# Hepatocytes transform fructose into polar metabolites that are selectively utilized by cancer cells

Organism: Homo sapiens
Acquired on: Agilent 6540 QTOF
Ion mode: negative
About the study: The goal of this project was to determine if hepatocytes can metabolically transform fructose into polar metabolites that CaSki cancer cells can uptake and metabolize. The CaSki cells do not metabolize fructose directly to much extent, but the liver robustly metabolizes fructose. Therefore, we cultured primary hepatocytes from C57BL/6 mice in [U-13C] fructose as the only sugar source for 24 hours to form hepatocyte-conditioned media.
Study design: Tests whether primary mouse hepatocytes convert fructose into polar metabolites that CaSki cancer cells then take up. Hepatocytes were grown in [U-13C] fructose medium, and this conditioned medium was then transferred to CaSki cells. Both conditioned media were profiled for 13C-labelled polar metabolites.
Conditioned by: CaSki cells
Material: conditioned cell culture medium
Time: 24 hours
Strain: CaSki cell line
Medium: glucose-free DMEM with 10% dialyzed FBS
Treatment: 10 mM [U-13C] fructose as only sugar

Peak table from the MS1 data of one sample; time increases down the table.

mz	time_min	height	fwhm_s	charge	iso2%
105.938	17.75	1.8e3	20	-	-
194.991	17.75	1.6e3	77	-	-
140.984	17.75	1.3e3	120	-	-
325.186	17.75	6.7e2	15	-	-
419.838	17.75	6.4e2	17	-	-
180.994	17.75	6.2e2	41	-	-
746.819	17.77	8.7e2	60	-	-
426.838	17.77	5.7e2	16	-	-
116.980	17.79	1.6e3	10	-	-
171.001	17.79	8.0e2	35	-	-
194.872	17.79	7.8e2	10	-	-
644.964	17.79	7.2e2	33	-	-
135.948	17.80	6.2e2	17	-	-
149.009	17.82	6.8e2	11	-	-
123.989	17.82	6.1e2	18	-	-
165.037	17.82	5.8e2	23	-	-
235.958	17.84	1.6e3	11	-	-
262.958	17.84	1.0e3	30	-	-
982.009	17.84	7.3e2	12	-	-
282.983	17.84	7.1e2	11	-	-
182.995	17.84	5.5e2	12	-	-
748.780	17.84	5.4e2	8	-	-
104.002	17.85	7.3e2	36	-	-
176.961	17.85	6.9e2	8	-	-
372.972	17.85	6.8e2	7	-	-
175.063	17.87	1.3e3	7	-	-
210.985	17.87	7.5e2	24	-	-
290.997	17.87	7.0e2	8	-	-
390.986	17.87	6.1e2	26	-	-
194.868	17.89	6.3e2	12	-	-
340.990	17.89	6.0e2	9	-	-
149.005	17.89	5.3e2	8	-	-
570.853	17.90	8.3e2	24	-	-
106.006	17.90	6.8e2	14	-	-
147.034	17.90	5.8e2	14	-	-
116.983	17.92	1.5e3	15	-	-
294.181	17.92	8.5e2	12	-	-
193.028	17.92	6.1e2	10	-	-
325.185	17.94	8.9e2	12	-	-
488.969	17.94	6.5e2	31	-	-
311.168	17.94	6.1e2	7	-	-
196.942	17.95	1.3e3	17	-	-
230.992	17.95	1.0e3	14	-	-
419.845	17.97	5.6e2	19	-	-
192.029	17.99	1.2e3	8	-	-
388.972	17.99	1.2e3	33	-	-
177.005	17.99	9.8e2	8	-	-
241.000	17.99	7.4e2	7	-	-
683.282	17.99	7.0e2	10	-	-
356.176	18.00	9.1e2	26	-	-
348.871	18.00	8.4e2	17	-	-
60.996	18.02	9.1e2	12	-	-
290.992	18.07	6.3e2	10	-	-
116.975	18.09	1.2e3	11	-	-
196.870	18.09	8.7e2	41	-	-
348.875	18.09	8.4e2	33	-	-
103.004	18.09	6.6e2	29	-	-
330.976	18.09	6.1e2	20	-	-
182.991	18.09	5.6e2	15	-	-
570.856	18.10	6.8e2	9	-	-
282.987	18.10	6.4e2	9	-	-
372.982	18.12	5.4e2	8	-	-
239.976	18.14	5.3e2	14	-	-
192.026	18.15	1.1e3	17	-	-
356.173	18.19	7.8e2	21	-	-
768.800	18.19	5.3e2	4	-	-
325.189	18.20	7.6e2	29	-	-
135.949	18.20	5.5e2	11	-	-
544.972	18.22	8.7e2	91	-	-
394.886	18.22	7.4e2	47	-	-
160.952	18.22	6.3e2	30	-	-
230.989	18.24	1.2e3	40	-	-
237.128	18.24	7.7e2	40	-	-
147.030	18.24	6.4e2	15	-	-
290.996	18.24	6.2e2	13	-	-
176.962	18.24	5.5e2	9	-	-
241.001	18.25	6.2e2	20	-	-
592.832	18.25	5.6e2	22	-	-
111.005	18.29	6.9e2	19	-	-
419.842	18.29	5.5e2	14	-	-
311.172	18.30	6.5e2	9	-	-
252.937	18.30	6.3e2	7	-	-
438.968	18.32	9.6e2	47	-	-
256.240	18.32	9.0e2	24	-	-
116.979	18.32	8.9e2	6	-	-
284.271	18.32	7.9e2	26	-	-
142.017	18.35	1.4e3	90	-	-
182.994	18.35	9.2e2	4	-	-
390.990	18.35	6.4e2	30	-	-
116.962	18.40	1.0e3	6	-	-
594.969	18.40	9.5e2	56	-	-
104.000	18.40	9.3e2	11	-	-
158.992	18.40	8.3e2	16	-	-
230.993	18.42	9.0e2	9	-	-
123.991	18.42	8.2e2	49	-	-
112.988	18.44	9.5e2	45	-	-
128.037	18.44	8.3e2	36	-	-
294.183	18.45	1.4e3	58	-	-
494.973	18.45	1.2e3	116	-	-
338.909	18.45	1.0e3	16	-	-
188.944	18.45	5.7e2	9	-	-
95.064	18.45	5.4e2	10	-	-
651.810	18.47	6.6e2	29	-	-
324.886	18.47	6.1e2	8	-	-
372.976	18.47	5.5e2	9	-	-
238.979	18.49	1.1e3	8	-	-
280.988	18.49	8.7e2	9	-	-
182.990	18.49	8.3e2	14	-	-
416.868	18.49	6.8e2	45	-	-
346.872	18.50	1.2e3	16	-	-
428.842	18.50	6.7e2	24	-	-
176.846	18.52	5.6e2	47	-	-
463.897	18.54	6.8e2	17	-	-
340.984	18.54	6.2e2	12	-	-
694.963	18.55	8.3e2	81	-	-
430.848	18.55	6.0e2	8	-	-
649.811	18.55	5.5e2	16	-	-
166.959	18.57	1.0e3	18	-	-
982.005	18.57	8.4e2	47	-	-
158.995	18.59	8.1e2	32	-	-
419.844	18.59	6.1e2	12	-	-
238.933	18.59	5.7e2	6	-	-
683.268	18.59	5.7e2	8	-	-
172.962	18.60	2.0e3	50	-	-
150.098	18.60	7.7e2	17	-	-
284.268	18.60	7.3e2	16	-	-
426.844	18.62	8.3e2	31	-	-
240.996	18.62	7.4e2	24	-	-
235.954	18.62	6.1e2	17	-	-
488.965	18.64	6.3e2	40	-	-
311.178	18.64	5.8e2	12	-	-
60.010	18.65	8.0e2	21	-	-
160.950	18.65	6.1e2	7	-	-
176.843	18.67	5.7e2	6	-	-
122.972	18.69	8.7e2	9	-	-
340.903	18.69	5.4e2	24	-	-
544.971	18.70	1.0e3	62	-	-
644.967	18.70	9.9e2	78	-	-
444.977	18.72	1.7e3	189	-	-
284.272	18.72	7.2e2	16	-	-
117.955	18.72	6.0e2	27	-	-
194.870	18.74	8.5e2	15	-	-
338.970	18.77	7.8e2	35	-	-
106.007	18.79	9.2e2	10	-	-
388.979	18.79	8.8e2	8	-	-
430.849	18.79	5.6e2	9	-	-
182.993	18.80	8.5e2	11	-	-
324.890	18.80	6.3e2	30	-	-
184.979	18.80	5.6e2	12	-	-
438.973	18.82	8.6e2	8	-	-
238.927	18.82	5.6e2	12	-	-
340.990	18.82	5.4e2	8	-	-
417.843	18.84	7.1e2	30	-	-
364.881	18.84	6.3e2	26	-	-
128.035	18.84	5.9e2	15	-	-
649.820	18.84	5.5e2	8	-	-
160.952	18.85	6.7e2	13	-	-
116.952	18.87	1.0e3	6	-	-
325.189	18.87	8.1e2	49	-	-
182.989	18.87	7.5e2	5	-	-
536.816	18.87	5.9e2	23	-	-
158.994	18.89	7.0e2	11	-	-
205.837	18.89	5.6e2	13	-	-
146.970	18.90	9.1e2	17	-	-
176.848	18.90	7.5e2	18	-	-
282.984	18.90	6.4e2	7	-	-
60.993	18.94	1.5e3	9	-	-
196.871	18.94	9.3e2	45	-	-
651.811	18.94	5.8e2	18	-	-
166.057	18.95	1.8e3	36	-	-
96.976	18.95	1.5e3	75	-	-
228.934	18.95	1.4e3	21	-	-
338.911	18.97	8.8e2	32	-	-
428.838	18.97	8.5e2	14	-	-
160.948	18.97	6.5e2	6	-	-
348.873	18.99	1.2e3	43	-	-
982.000	18.99	9.8e2	14	-	-
594.967	18.99	7.2e2	26	-	-
417.838	18.99	7.2e2	11	-	-
649.812	18.99	6.0e2	25	-	-
290.993	18.99	5.8e2	20	-	-
561.878	18.99	5.8e2	18	-	-
146.974	19.00	9.1e2	9	-	-
284.272	19.00	7.0e2	13	-	-
240.992	19.00	6.6e2	8	-	-
60.010	19.00	5.5e2	8	-	-
194.875	19.02	9.0e2	16	-	-
196.868	19.02	8.5e2	32	-	-
428.845	19.02	7.4e2	31	-	-
272.986	19.02	6.5e2	6	-	-
452.836	19.02	5.9e2	38	-	-
118.005	19.02	5.7e2	12	-	-
230.991	19.04	1.0e3	10	-	-
536.824	19.04	5.4e2	8	-	-
311.175	19.05	7.5e2	7	-	-
180.992	19.05	6.4e2	41	-	-
282.985	19.05	6.2e2	15	-	-
238.927	19.05	5.5e2	10	-	-
182.992	19.07	8.4e2	11	-	-
430.850	19.07	7.5e2	14	-	-
417.846	19.07	7.2e2	16	-	-
744.958	19.07	5.8e2	63	-	-
426.842	19.10	9.1e2	17	-	-
166.057	19.12	1.5e3	16	-	-
176.845	19.12	7.4e2	20	-	-
438.970	19.12	7.4e2	17	-	-
426.847	19.14	8.1e2	25	-	-
390.986	19.14	5.6e2	21	-	-
128.036	19.15	6.4e2	15	-	-
143.108	19.15	5.9e2	11	-	-
180.995	19.17	5.8e2	10	-	-
146.976	19.19	9.1e2	17	-	-
338.913	19.19	8.5e2	7	-	-
311.169	19.20	7.2e2	11	-	-
158.994	19.20	6.2e2	16	-	-
205.835	19.24	6.9e2	10	-	-
288.979	19.24	6.1e2	12	-	-
685.772	19.24	6.0e2	5	-	-
346.875	19.25	1.7e3	79	-	-
280.987	19.25	1.2e3	75	-	-
982.013	19.25	9.1e2	26	-	-
644.970	19.25	8.0e2	17	-	-
238.932	19.25	7.9e2	11	-	-
111.001	19.27	7.3e2	8	-	-
1066.649	19.27	6.7e2	14	-	-
338.977	19.27	6.5e2	15	-	-
908.703	19.27	6.2e2	10	-	-
107.935	19.29	1.2e3	85	-	-
461.901	19.29	1.1e3	86	-	-
150.095	19.30	8.6e2	11	-	-
388.970	19.30	7.0e2	23	-	-
282.991	19.30	6.6e2	9	-	-
536.815	19.30	6.2e2	19	-	-
908.721	19.32	6.9e2	12	-	-
651.811	19.32	5.7e2	24	-	-
426.848	19.34	9.5e2	11	-	-
194.873	19.34	9.4e2	36	-	-
123.059	19.34	6.5e2	7	-	-
649.807	19.34	5.9e2	8	-	-
348.874	19.35	1.4e3	57	-	-
117.957	19.35	7.3e2	58	-	-
744.754	19.35	5.5e2	9	-	-
438.968	19.37	6.0e2	12	-	-
180.843	19.37	5.7e2	12	-	-
240.998	19.39	7.2e2	10	-	-
594.967	19.39	6.0e2	33	-	-
338.907	19.40	9.5e2	15	-	-
146.982	19.40	7.8e2	6	-	-
417.842	19.40	6.4e2	13	-	-
128.039	19.42	6.3e2	15	-	-
711.760	19.42	6.0e2	5	-	-
694.967	19.42	5.6e2	17	-	-
112.985	19.44	7.8e2	18	-	-
463.901	19.44	6.4e2	11	-	-
825.737	19.44	6.0e2	9	-	-
116.959	19.45	1.1e3	19	-	-
367.889	19.45	9.7e2	6	-	-
338.062	19.45	6.3e2	10	-	-
982.001	19.47	8.8e2	31	-	-
297.155	19.47	5.7e2	11	-	-
544.976	19.49	7.7e2	22	-	-
238.979	19.49	6.6e2	11	-	-
290.998	19.49	6.3e2	8	-	-
230.988	19.50	1.2e3	8	-	-
166.056	19.52	1.5e3	17	-	-
178.844	19.52	9.8e2	120	-	-
1071.973	19.52	5.5e2	11	-	-
347.894	19.54	9.1e2	13	-	-
288.980	19.54	6.6e2	6	-	-
419.839	19.54	6.3e2	28	-	-
1001.347	19.54	5.8e2	15	-	-
128.034	19.54	5.5e2	5	-	-
367.883	19.55	1.2e3	7	-	-
230.992	19.55	1.0e3	14	-	-
983.678	19.55	1.0e3	26	-	-
205.837	19.55	7.0e2	6	-	-
149.004	19.55	6.6e2	40	-	-
772.240	19.55	6.0e2	13	-	-
417.837	19.57	6.7e2	8	-	-
494.979	19.59	8.9e2	26	-	-
107.937	19.59	8.0e2	10	-	-
559.815	19.59	8.0e2	6	-	-
649.813	19.59	6.3e2	15	-	-
111.004	19.59	5.6e2	21	-	-
140.980	19.60	1.2e3	13	-	-
196.869	19.62	7.1e2	10	-	-
132.869	19.62	6.3e2	18	-	-
1071.985	19.62	5.6e2	9	-	-
229.935	19.64	6.0e2	5	-	-
95.982	19.65	1.1e3	103	-	-
417.844	19.65	6.5e2	21	-	-
180.990	19.65	5.6e2	9	-	-
140.983	19.67	1.4e3	51	-	-
238.930	19.67	8.4e2	16	-	-
185.083	19.67	7.2e2	8	-	-
1056.655	19.67	6.3e2	12	-	-
106.005	19.69	1.1e3	97	-	-
895.368	19.69	7.7e2	10	-	-
1001.326	19.69	7.2e2	8	-	-
825.728	19.69	6.2e2	18	-	-
873.380	19.70	8.3e2	14	-	-
364.882	19.72	6.3e2	11	-	-
644.966	19.72	5.9e2	8	-	-
194.870	19.74	8.1e2	8	-	-
438.969	19.74	6.3e2	7	-	-
284.271	19.75	1.0e3	36	-	-
149.004	19.75	7.0e2	10	-	-
1085.314	19.75	6.1e2	6	-	-
322.982	19.75	5.7e2	16	-	-
160.954	19.75	5.6e2	8	-	-
546.829	19.77	1.4e3	38	-	-
367.888	19.77	1.1e3	15	-	-
338.916	19.77	8.1e2	10	-	-
897.709	19.79	1.1e3	27	-	-
324.888	19.79	5.8e2	7	-	-
256.240	19.80	1.1e3	60	-	-
559.826	19.80	6.6e2	10	-	-
166.056	19.82	1.5e3	63	-	-
124.001	19.82	1.2e3	9	-	-
196.870	19.82	8.4e2	6	-	-
176.845	19.82	7.4e2	43	-	-
544.968	19.82	6.8e2	14	-	-
338.910	19.84	1.0e3	9	-	-
767.415	19.84	6.2e2	21	-	-
649.820	19.84	5.8e2	5	-	-
860.050	19.85	8.3e2	18	-	-
218.925	19.85	6.5e2	19	-	-
230.989	19.87	1.0e3	24	-	-
428.846	19.87	7.8e2	10	-	-
229.939	19.89	9.8e2	12	-	-
107.937	19.89	7.7e2	13	-	-
463.901	19.89	6.3e2	15	-	-
1036.992	19.89	6.1e2	8	-	-
632.798	19.90	1.4e3	23	-	-
230.936	19.90	8.2e2	9	-	-
95.981	19.92	9.3e2	32	-	-
194.872	19.92	8.0e2	4	-	-
149.007	19.92	7.9e2	6	-	-
754.087	19.92	7.8e2	32	-	-
325.189	19.92	7.2e2	6	-	-
96.978	19.94	1.4e3	43	-	-
789.404	19.95	7.9e2	23	-	-
124.973	19.95	6.5e2	10	-	-
1107.320	19.95	6.5e2	14	-	-
417.849	19.95	6.3e2	5	-	-
135.945	19.95	5.9e2	6	-	-
739.263	19.95	5.7e2	10	-	-
150.999	19.97	1.8e3	82	-	-
324.981	19.97	1.5e3	19	-	-
258.917	19.97	9.7e2	24	-	-
294.184	19.97	6.2e2	11	-	-
388.974	19.97	5.7e2	9	-	-
873.389	19.99	9.3e2	28	-	-
204.915	20.00	7.6e2	23	-	-
58.029	20.00	7.5e2	37	-	-
117.956	20.00	6.9e2	10	-	-
356.912	20.00	6.3e2	16	-	-
346.874	20.02	1.6e3	63	-	-
282.984	20.02	7.5e2	10	-	-
182.994	20.04	1.0e3	8	-	-
490.967	20.04	9.7e2	17	-	-
256.242	20.04	9.6e2	15	-	-
149.002	20.04	7.8e2	10	-	-
426.845	20.05	1.1e3	68	-	-
1089.639	20.05	8.1e2	53	-	-
111.003	20.05	7.0e2	17	-	-
1155.953	20.05	6.1e2	22	-	-
594.968	20.05	6.1e2	14	-	-
873.711	20.05	5.4e2	6	-	-
182.990	20.07	1.3e3	60	-	-
789.415	20.07	8.2e2	15	-	-
218.929	20.07	6.1e2	8	-	-
430.855	20.07	6.1e2	12	-	-
324.894	20.09	9.1e2	8	-	-
312.921	20.09	8.0e2	8	-	-
1109.646	20.09	7.6e2	10	-	-
419.841	20.09	5.6e2	12	-	-
106.007	20.10	1.0e3	12	-	-
895.725	20.10	7.1e2	10	-	-
335.907	20.12	1.2e3	14	-	-
838.053	20.12	1.0e3	6	-	-
1162.628	20.12	5.9e2	34	-	-
107.935	20.14	1.2e3	56	-	-
284.275	20.14	9.0e2	13	-	-
1085.304	20.14	8.8e2	19	-	-
150.100	20.14	8.6e2	15	-	-
732.095	20.14	5.8e2	17	-	-
878.211	20.14	5.7e2	8	-	-
1248.588	20.15	1.2e3	41	-	-
338.911	20.15	1.1e3	19	-	-
428.841	20.15	8.4e2	18	-	-
340.901	20.15	6.2e2	9	-	-
536.818	20.15	5.6e2	12	-	-
288.979	20.15	5.4e2	6	-	-
1142.628	20.17	1.2e3	19	-	-
966.018	20.17	1.0e3	37	-	-
526.833	20.17	5.6e2	8	-	-
346.877	20.19	1.3e3	11	-	-
230.987	20.19	1.2e3	19	-	-
194.991	20.20	1.9e3	68	-	-
